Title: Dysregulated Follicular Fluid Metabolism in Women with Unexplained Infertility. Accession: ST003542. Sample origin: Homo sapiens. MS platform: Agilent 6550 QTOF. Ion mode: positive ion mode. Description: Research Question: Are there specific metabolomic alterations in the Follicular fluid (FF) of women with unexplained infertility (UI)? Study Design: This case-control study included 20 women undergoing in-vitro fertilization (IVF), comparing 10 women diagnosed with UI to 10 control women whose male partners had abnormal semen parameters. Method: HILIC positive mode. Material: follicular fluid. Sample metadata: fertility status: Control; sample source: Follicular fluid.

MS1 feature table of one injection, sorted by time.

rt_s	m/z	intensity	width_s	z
224	468.384	2.6e3	111	-
224	257.159	2.5e3	57	-
224	512.498	2.5e3	99	-
224	134.070	2.5e3	96	-
224	462.234	2.3e3	66	-
224	200.138	2.1e3	23	-
226	150.111	6.4e3	93	-
226	177.056	4.5e3	45	-
226	157.143	4.5e3	78	-
226	200.185	4.5e3	81	-
226	218.083	4.1e3	78	-
226	246.240	3.7e3	86	-
226	241.163	3.5e3	89	-
226	397.208	3.2e3	109	-
226	460.257	3.2e3	19	-
226	133.076	3.0e3	54	-
226	225.168	2.9e3	94	-
226	253.163	2.7e3	86	-
226	681.478	2.7e3	72	-
226	145.097	2.4e3	38	-
226	360.155	2.3e3	38	-
226	246.077	2.2e3	38	-
226	545.281	2.1e3	31	-
231	423.223	6.4e3	84	-
231	111.043	6.0e3	92	-
231	485.285	5.5e3	86	1
231	212.094	5.5e3	64	-
231	309.145	5.2e3	78	-
231	432.234	5.1e3	71	-
231	143.080	3.8e3	76	-
231	231.143	3.4e3	73	-
231	186.122	3.3e3	80	-
231	276.103	3.2e3	55	-
231	327.249	3.2e3	97	-
231	337.158	3.0e3	76	-
231	284.205	2.8e3	90	-
231	444.327	2.5e3	42	-
231	330.146	2.3e3	57	-
231	243.140	2.3e3	48	-
231	437.237	2.3e3	46	-
231	515.316	2.1e3	19	-
231	573.319	2.1e3	22	-
231	245.158	2.0e3	26	-
231	884.596	2.0e3	15	-
233	290.266	7.2e3	94	-
233	283.130	7.2e3	60	-
233	722.502	5.8e3	67	-
233	355.281	5.3e3	89	-
233	328.246	4.8e3	40	-
233	340.246	4.0e3	33	-
233	516.417	3.7e3	71	-
233	494.261	3.3e3	76	-
233	127.104	2.8e3	68	-
233	427.298	2.7e3	72	-
233	300.201	2.6e3	35	-
233	272.256	2.6e3	67	-
233	188.137	2.5e3	32	-
233	412.300	2.5e3	19	-
233	125.069	2.2e3	16	-
233	251.032	2.1e3	19	-
236	352.187	6.6e3	81	-
236	354.167	5.4e3	72	-
236	366.166	4.7e3	73	-
236	166.071	3.6e3	26	-
236	409.208	2.9e3	51	-
236	280.136	2.8e3	81	-
236	198.140	2.6e3	83	-
236	318.297	2.6e3	100	-
236	325.230	2.6e3	62	-
236	440.253	2.1e3	16	-
240	230.245	6.9e3	86	-
240	229.163	2.9e3	73	-
240	425.204	2.9e3	69	-
240	369.216	2.8e3	81	-
240	326.174	2.6e3	48	-
240	419.192	2.6e3	54	-
240	599.381	2.4e3	74	-
240	386.286	2.2e3	21	-
240	311.132	2.1e3	23	-
240	666.452	2.0e3	19	-
242	762.640	6.3e3	42	-
242	830.703	4.7e3	50	-
242	240.125	3.9e3	79	-
242	395.232	2.5e3	71	-
247	893.615	4.8e3	50	1
247	312.212	4.5e3	24	-
247	891.601	2.8e3	21	-
247	767.567	2.0e3	16	-
249	805.611	7.0e3	28	-
249	825.673	5.8e3	31	1
249	678.552	3.7e3	26	-
249	979.703	2.4e3	21	-
252	821.639	6.6e3	33	-
252	562.416	3.1e3	36	-
252	865.641	2.1e3	12	-
252	909.589	2.0e3	10	-
255	795.661	3.8e3	20	1
257	797.586	6.6e3	20	1
257	795.587	4.4e3	21	-
257	774.590	2.4e3	20	-
261	286.200	3.5e3	22	-
261	310.197	2.6e3	24	-
261	699.536	2.2e3	15	-
264	897.626	6.6e3	46	1
264	512.332	5.4e3	40	-
264	392.288	4.9e3	15	-
264	687.540	3.4e3	12	-
264	711.535	3.1e3	12	-
264	390.271	3.1e3	11	-
264	798.531	2.7e3	33	-
266	794.585	7.2e3	12	-
266	713.491	6.2e3	15	-
266	790.526	6.1e3	15	-
266	697.517	5.2e3	15	1
266	661.521	4.9e3	11	-
266	364.257	4.7e3	19	-
266	772.579	3.9e3	21	-
266	608.457	3.4e3	11	-
266	824.547	2.9e3	26	-
266	820.517	2.6e3	23	-
266	822.530	2.1e3	36	-
269	623.497	5.6e3	14	-
269	599.497	5.5e3	21	-
269	598.378	4.4e3	17	-
269	369.221	1.8e3	19	-
272	590.319	7.1e3	12	-
272	716.516	6.9e3	12	-
272	590.448	6.6e3	16	-
272	146.058	5.9e3	17	-
272	588.337	5.5e3	12	-
272	746.560	5.4e3	14	-
272	575.497	4.9e3	15	-
272	716.407	4.2e3	22	-
272	117.057	4.1e3	12	-
272	170.058	3.6e3	15	-
272	115.053	3.1e3	100	-
272	569.215	2.8e3	35	-
272	143.074	2.5e3	19	-
272	577.388	2.3e3	24	-
272	341.302	2.0e3	12	-
272	770.501	1.8e3	15	-
276	831.686	5.5e3	31	1
276	532.376	5.1e3	52	-
276	503.249	4.6e3	17	-
276	485.260	4.3e3	13	-
276	582.417	4.1e3	22	-
276	551.326	3.0e3	34	-
278	536.400	6.9e3	19	-
278	483.244	4.7e3	16	-
283	419.252	5.3e3	13	-
283	313.271	4.5e3	19	-
285	450.293	7.2e3	13	1
285	532.276	5.2e3	16	-
285	464.308	5.0e3	13	-
285	530.351	2.9e3	16	-
288	576.276	5.8e3	12	-
288	386.286	5.4e3	12	-
288	532.333	4.1e3	31	-
288	704.411	4.1e3	13	-
288	491.300	3.9e3	12	-
288	725.464	3.6e3	23	-
291	384.262	7.3e3	64	-
291	652.411	4.9e3	30	-
291	666.428	4.1e3	38	-
291	756.546	3.9e3	54	-
291	711.452	3.6e3	26	-
291	709.468	3.2e3	22	-
291	737.465	3.0e3	28	-
291	624.410	3.0e3	26	-
291	695.450	2.9e3	22	-
295	583.388	7.1e3	29	-
295	465.282	6.8e3	30	-
295	242.126	6.0e3	171	-
295	581.374	5.9e3	26	-
295	314.263	5.9e3	26	-
295	794.597	5.7e3	53	-
295	427.291	5.7e3	57	-
295	654.426	5.6e3	26	-
295	595.388	5.6e3	46	-
295	410.272	5.1e3	46	-
295	552.349	4.9e3	37	-
295	382.252	4.4e3	86	-
295	611.387	4.1e3	29	-
295	343.292	4.0e3	50	-
295	485.291	3.9e3	80	-
295	582.374	3.7e3	32	-
295	515.408	3.4e3	37	-
295	638.423	3.3e3	22	-
295	623.392	3.3e3	22	-
295	355.280	3.1e3	24	-
295	577.376	3.1e3	22	-
295	385.298	3.1e3	29	-
295	593.374	3.1e3	33	-
295	399.314	3.0e3	35	-
295	463.299	3.0e3	53	-
295	742.560	2.6e3	14	-
299	342.227	7.3e3	69	-
299	640.411	6.3e3	33	-
299	481.311	5.9e3	34	-
299	261.237	4.7e3	19	-
299	218.200	4.6e3	16	-
299	432.278	4.5e3	93	-
299	554.336	4.4e3	24	-
299	147.158	4.2e3	16	-
299	553.370	4.0e3	47	-
299	243.226	4.0e3	19	-
299	408.261	3.7e3	29	-
299	283.220	3.6e3	26	-
299	328.278	3.6e3	22	-
299	610.394	3.5e3	37	-
299	102.127	3.2e3	30	-
299	623.614	2.9e3	14	-
299	398.758	2.8e3	46	-
299	255.227	2.8e3	33	-
302	157.143	7.3e3	27	-
302	479.074	6.8e3	34	-
302	617.324	6.7e3	27	-
302	589.294	6.6e3	27	-
302	271.221	6.4e3	26	-
302	538.338	6.4e3	32	1
302	369.222	5.9e3	24	-
302	332.273	5.7e3	19	-
302	298.183	5.6e3	90	-
302	393.281	5.2e3	83	-
302	354.232	4.9e3	65	-
302	363.237	4.8e3	62	-
302	433.282	3.6e3	71	-
302	396.256	3.6e3	44	-
302	470.091	3.6e3	20	-
302	637.416	3.5e3	41	-
302	425.277	3.5e3	57	-
302	437.285	3.3e3	39	-
302	361.238	3.2e3	20	-
302	285.237	3.2e3	22	-
302	766.565	3.1e3	50	-
302	300.200	3.1e3	24	-
302	225.169	3.1e3	97	-
302	362.235	3.0e3	16	-
302	708.475	2.7e3	26	-
305	232.152	6.6e3	17	-
305	395.237	5.4e3	43	-
305	356.233	5.2e3	41	-
305	316.207	4.5e3	93	-
305	191.073	4.4e3	81	-
305	241.163	4.4e3	169	-
305	383.238	3.9e3	30	-
305	489.313	3.7e3	61	-
305	691.144	3.5e3	20	-
305	555.352	3.3e3	26	-
305	354.253	3.3e3	23	-
305	595.583	3.3e3	24	-
305	389.752	3.3e3	26	-
305	438.279	3.2e3	43	-
305	299.213	3.2e3	26	-
305	587.338	3.1e3	37	-
305	453.294	2.8e3	24	-
308	355.240	5.5e3	86	-
308	127.104	4.6e3	219	-
308	821.406	3.9e3	33	-
308	296.202	3.9e3	33	-
308	419.270	3.8e3	41	-
308	529.332	3.8e3	41	-
308	325.222	3.6e3	23	-
308	557.362	3.5e3	24	-
308	333.179	3.4e3	43	-
308	391.272	3.4e3	56	-
308	448.793	3.3e3	42	-
308	209.138	3.2e3	90	-
312	202.178	4.8e3	274	-
312	572.324	4.4e3	52	-
312	411.271	4.4e3	76	-
312	377.751	4.1e3	66	-
312	384.758	4.0e3	58	-
312	793.374	4.0e3	37	-
312	553.242	3.8e3	64	-
312	418.272	3.7e3	40	-
312	441.286	3.6e3	85	-
312	434.283	3.5e3	48	-
312	201.100	3.1e3	37	-
315	304.205	5.6e3	23	-
315	283.192	4.1e3	63	-
315	726.353	3.9e3	13	-
315	455.796	3.5e3	48	-
315	511.332	3.5e3	17	-
315	383.753	3.2e3	50	-
315	446.791	3.1e3	26	-
315	382.754	3.0e3	17	-
318	674.173	5.7e3	45	-
318	420.274	4.7e3	59	-
318	320.711	4.5e3	58	-
318	349.236	4.3e3	53	-
318	405.269	4.0e3	52	-
318	388.256	3.8e3	70	-
318	390.757	3.7e3	40	-
318	385.263	3.6e3	72	-
318	462.293	3.4e3	37	-
318	447.795	3.1e3	24	-
318	460.301	2.8e3	28	-
321	327.718	4.5e3	51	-
321	285.192	4.3e3	73	-
321	346.229	3.9e3	49	-
321	434.790	3.8e3	53	2
321	318.713	3.5e3	44	-
321	375.257	3.4e3	53	-
321	417.271	3.4e3	62	-
321	404.267	3.4e3	25	-
321	474.309	3.3e3	52	-
321	440.791	3.2e3	27	-
321	327.214	3.0e3	17	-
321	369.751	2.8e3	17	-
321	462.299	2.8e3	21	-
325	563.137	6.5e3	24	-
325	379.102	5.1e3	20	-
325	404.102	4.8e3	13	-
325	690.500	4.8e3	17	-
325	319.045	4.7e3	24	-
325	514.323	4.5e3	37	-
325	477.310	4.3e3	75	-
325	406.275	3.9e3	46	-
325	578.381	3.7e3	34	-
325	348.232	3.6e3	55	-
325	335.096	3.4e3	20	-
325	375.753	3.4e3	46	-
325	292.200	3.2e3	18	-
325	576.386	3.0e3	32	-
329	393.118	6.0e3	37	-
329	549.482	5.8e3	17	-
329	678.498	5.8e3	17	-
329	563.497	5.7e3	17	-
329	704.517	4.5e3	17	-
329	682.159	4.4e3	31	-
329	399.268	4.2e3	73	-
329	397.269	3.7e3	70	-
329	403.270	3.4e3	57	-
329	337.218	2.9e3	39	-
329	376.758	2.8e3	17	-
332	152.056	6.7e3	50	-
332	312.203	3.6e3	62	-
332	277.117	3.5e3	62	-
332	456.307	3.4e3	36	-
332	487.235	3.3e3	42	-
332	491.186	3.2e3	35	-
332	378.251	3.1e3	55	-
332	683.452	3.0e3	17	-
332	355.016	2.7e3	63	-
332	294.190	2.6e3	40	-
336	413.270	5.8e3	46	-
336	311.209	5.3e3	58	-
336	600.354	4.7e3	56	-
336	411.108	4.3e3	52	-
336	340.233	3.7e3	49	-
336	495.146	3.6e3	45	-
336	410.261	3.5e3	38	-
336	367.241	3.0e3	46	-
336	398.266	3.0e3	49	-
339	111.090	7.3e3	102	-
339	443.146	7.2e3	15	-
339	112.049	7.1e3	15	-
339	281.146	6.4e3	63	-
339	347.122	5.3e3	19	-
339	283.221	4.5e3	15	-
339	311.195	4.5e3	53	-
339	553.379	4.2e3	26	-
339	685.429	3.8e3	15	-
339	297.237	3.7e3	18	-
339	404.142	3.7e3	15	-
339	441.292	3.6e3	25	-
339	559.511	3.5e3	15	-
339	296.206	3.2e3	176	-
339	217.104	3.2e3	15	-
339	215.148	3.2e3	36	-
339	463.308	3.1e3	40	-
339	280.178	3.1e3	67	-
339	365.221	3.0e3	36	-
339	442.296	2.8e3	22	-
339	390.261	2.8e3	53	-
343	423.107	5.6e3	56	-
343	319.133	5.2e3	19	-
343	254.140	4.9e3	74	-
343	502.822	4.7e3	22	-
343	142.132	4.6e3	80	-
343	537.388	4.2e3	18	-
343	404.844	3.9e3	15	-
343	512.343	3.9e3	22	-
343	200.156	3.8e3	50	-
343	142.946	3.7e3	43	-
343	394.202	3.7e3	69	-
343	283.169	3.5e3	45	-
343	158.125	3.4e3	53	-
343	141.101	3.3e3	84	-
343	300.200	3.0e3	53	-
343	428.297	2.9e3	29	-
343	459.182	2.9e3	15	-
343	306.712	2.8e3	46	-
343	392.270	2.6e3	29	-
343	200.138	2.5e3	36	-
347	262.904	5.9e3	29	-
347	376.186	3.7e3	814	-
347	309.094	3.7e3	29	-
347	395.271	2.8e3	15	-
